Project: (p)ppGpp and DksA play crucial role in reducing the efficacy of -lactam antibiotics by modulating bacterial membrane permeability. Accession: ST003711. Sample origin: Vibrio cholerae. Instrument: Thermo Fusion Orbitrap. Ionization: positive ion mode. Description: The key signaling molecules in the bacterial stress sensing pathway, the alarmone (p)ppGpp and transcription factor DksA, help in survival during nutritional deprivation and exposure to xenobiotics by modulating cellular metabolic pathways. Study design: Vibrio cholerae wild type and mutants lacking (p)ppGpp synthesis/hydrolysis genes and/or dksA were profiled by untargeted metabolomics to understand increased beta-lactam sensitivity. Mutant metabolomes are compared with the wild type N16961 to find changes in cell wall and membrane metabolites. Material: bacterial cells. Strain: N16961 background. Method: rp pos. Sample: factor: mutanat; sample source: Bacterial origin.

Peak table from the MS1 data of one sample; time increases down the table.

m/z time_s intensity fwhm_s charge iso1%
119.0856 165 1.3e4 157 - -
211.2057 165 7.9e3 67 - -
113.0234 165 5.1e3 94 - -
185.1649 165 5.1e3 14 - -
103.0391 165 4.6e3 124 - -
213.9227 165 4.4e3 14 - -
272.2666 165 3.5e3 43 - -
91.0544 165 3.4e3 11 - -
270.2509 165 3.3e3 12 - -
147.9657 165 3.0e3 21 - -
217.2162 167 3.3e4 244 - -
463.1309 167 1.7e4 283 - -
183.1744 167 1.4e4 427 - -
163.9403 167 1.1e4 53 - -
256.2352 167 1.1e4 434 - -
253.2526 167 7.2e3 50 - -
129.0545 167 6.2e3 12 - -
115.0389 167 5.8e3 18 - -
172.1413 167 5.3e3 64 - -
239.1490 167 4.2e3 28 - -
142.1672 167 4.1e3 67 - -
151.0088 167 3.8e3 18 - -
141.0546 167 3.7e3 23 - -
316.1333 167 3.6e3 16 - -
125.0710 167 3.4e3 25 - -
75.0442 169 2.4e4 212 - -
99.1170 169 1.7e4 288 - -
430.0887 169 6.7e3 58 - -
520.1394 169 5.0e3 62 - -
153.0547 169 4.6e3 64 - -
321.3193 169 4.2e3 16 - -
139.0503 169 4.0e3 27 - -
136.1203 169 3.8e3 43 - -
391.1154 169 3.6e3 12 - -
86.9929 171 1.4e4 134 - -
106.9921 171 1.2e4 104 - -
135.9454 171 9.5e3 83 - -
71.0493 171 9.0e3 184 - -
223.1604 171 6.4e3 83 - -
165.1274 171 5.4e3 129 - -
187.1693 171 4.7e3 67 - -
96.0890 171 4.2e3 58 - -
130.9652 172 2.0e4 21 - -
134.9870 172 1.6e4 108 - -
176.0376 172 1.2e4 12 - -
299.1003 172 9.6e3 11 - -
362.1388 172 5.1e3 50 - -
245.9490 172 4.0e3 37 - -
95.0605 172 3.4e3 18 - -
112.0757 172 3.4e3 11 - -
143.9969 172 3.3e3 16 - -
93.0700 174 9.2e3 76 - -
406.1458 174 6.5e3 19 - -
139.0390 174 4.4e3 46 - -
297.2789 174 4.2e3 14 - -
181.0839 174 3.3e3 16 - -
281.0744 176 3.1e4 16 - -
229.2162 176 1.1e4 117 - -
281.0512 176 1.1e4 202 - -
323.0640 176 7.8e3 18 - -
115.0389 176 6.0e3 14 - -
159.0652 176 5.0e3 109 - -
107.0009 176 4.2e3 35 - -
442.3012 176 3.4e3 12 - -
406.3529 178 9.8e3 7 - -
258.2509 178 6.2e3 113 - -
237.1842 178 4.9e3 23 - -
100.1122 178 3.0e3 32 - -
157.0472 179 8.7e3 9 - -
241.1799 179 5.7e3 44 - -
100.0394 179 4.9e3 125 - -
272.2301 179 4.1e3 14 - -
301.0586 179 3.6e3 32 - -
166.0724 181 1.9e4 11 - -
101.0032 181 4.3e3 18 - -
466.1127 183 8.2e3 27 - -
176.9845 183 5.6e3 89 - -
191.1794 183 5.5e3 48 - -
201.1849 183 5.2e3 132 - -
225.1486 183 4.9e3 23 - -
146.9740 183 4.9e3 28 - -
81.0449 183 4.7e3 57 - -
230.1863 183 3.9e3 14 - -
183.1015 185 9.3e3 21 - -
118.0686 185 6.2e3 175 - -
394.3470 185 5.2e3 19 - -
672.1792 185 4.7e3 9 - -
251.2007 185 4.2e3 66 - -
118.0945 185 3.3e3 30 - -
375.0951 187 1.6e4 161 - -
651.1061 187 8.4e3 14 - -
166.0944 187 7.4e3 175 - -
319.0623 187 6.0e3 21 - -
334.0431 187 5.9e3 21 - -
143.0816 187 4.1e3 80 - -
286.2822 187 3.8e3 12 - -
211.1329 187 3.8e3 58 - -
635.1415 188 3.2e4 23 1 22
248.0765 188 1.5e4 12 - -
97.0649 188 1.4e4 448 - -
637.1174 188 1.0e4 21 - -
326.0569 188 9.8e3 11 - -
657.1237 188 9.1e3 12 - -
374.1031 188 9.0e3 41 - -
270.0585 188 7.5e3 11 - -
711.1270 188 6.7e3 21 - -
667.0786 188 6.3e3 21 - -
273.1082 188 4.6e3 11 - -
136.0757 188 3.2e3 28 - -
291.1187 190 2.1e4 14 - -
141.0910 190 1.4e4 23 - -
215.2006 190 5.8e3 145 - -
245.1132 190 5.1e3 11 - -
95.0492 190 5.0e3 27 - -
206.1984 190 3.8e3 39 - -
159.1128 192 4.5e3 30 - -
201.1122 192 3.3e3 16 - -
289.2374 192 3.2e3 12 - -
148.0605 192 3.1e3 16 - -
235.2461 194 8.1e3 200 - -
302.1720 194 6.1e3 92 - -
383.1678 194 5.5e3 44 - -
187.0965 194 5.1e3 103 - -
195.9665 194 3.9e3 21 - -
428.3819 194 3.8e3 23 - -
173.0794 194 3.5e3 25 - -
133.0860 195 3.2e4 255 - -
260.1605 195 6.5e3 7 - -
245.9489 195 4.2e3 18 - -
236.1727 195 3.6e3 11 - -
127.0503 197 1.4e4 11 - -
163.1482 197 5.9e3 376 - -
237.1844 197 4.9e3 19 - -
256.1601 197 4.2e3 46 - -
285.2425 197 4.1e3 18 - -
102.0632 197 3.9e3 9 - -
160.0969 197 3.0e3 14 - -
141.1638 199 3.0e4 404 - -
265.2527 199 7.2e3 237 - -
74.0683 199 5.3e3 60 - -
297.2789 199 4.7e3 19 - -
221.1900 201 1.4e4 507 - -
248.9674 201 8.7e3 89 - -
189.0006 201 5.6e3 81 - -
241.2527 201 4.3e3 39 - -
359.2107 201 3.6e3 21 - -
215.1390 202 1.8e4 9 - -
77.0599 202 1.0e4 161 - -
178.9638 202 6.6e3 158 - -
111.0554 202 3.1e3 28 - -
129.0547 204 2.9e4 9 - -
227.9383 204 9.9e3 117 - -
267.1956 204 3.7e3 43 - -
197.1164 204 3.5e3 21 - -
259.1653 206 1.7e4 9 - -
259.0925 208 1.6e4 11 - -
243.2319 208 5.7e3 180 - -
306.0810 208 5.7e3 7 - -
142.0863 208 3.6e3 25 - -
243.1956 208 3.4e3 19 - -
145.0860 208 3.3e3 28 - -
135.1169 210 2.6e4 300 1 16
333.1770 210 5.5e3 9 - -
116.0166 210 4.2e3 16 - -
280.9936 210 4.1e3 14 - -
130.9653 211 2.0e4 106 - -
346.1610 211 6.6e3 9 - -
241.9540 211 5.7e3 94 - -
316.1333 211 5.4e3 39 - -
189.1121 211 4.6e3 27 - -
227.1643 211 4.3e3 21 - -
250.2014 211 3.9e3 16 - -
429.0889 213 2.2e4 296 - -
169.0860 213 7.1e3 193 - -
237.1838 213 5.6e3 35 - -
141.0547 213 4.0e3 60 - -
151.9746 213 4.0e3 16 - -
158.1257 213 3.9e3 34 - -
141.0910 215 1.4e4 39 - -
169.1587 215 1.1e4 391 - -
139.0503 215 4.7e3 39 - -
128.1071 215 4.5e3 11 - -
131.9505 215 4.0e3 46 - -
143.9969 215 3.9e3 67 - -
164.9784 215 2.9e3 9 - -
177.9924 217 9.2e3 48 - -
103.0391 217 4.1e3 21 - -
165.0910 218 3.2e4 12 - -
284.2666 218 9.7e3 264 - -
453.2145 218 9.3e3 9 - -
171.1016 218 7.2e3 99 - -
256.0792 218 7.0e3 16 - -
226.1591 218 5.2e3 37 - -
449.1219 218 4.9e3 48 - -
80.9480 218 3.9e3 35 - -
617.1982 218 3.8e3 30 - -
272.2665 218 3.8e3 12 - -
164.1363 218 3.7e3 11 - -
535.1885 220 1.6e4 7 - -
147.0139 220 8.6e3 220 - -
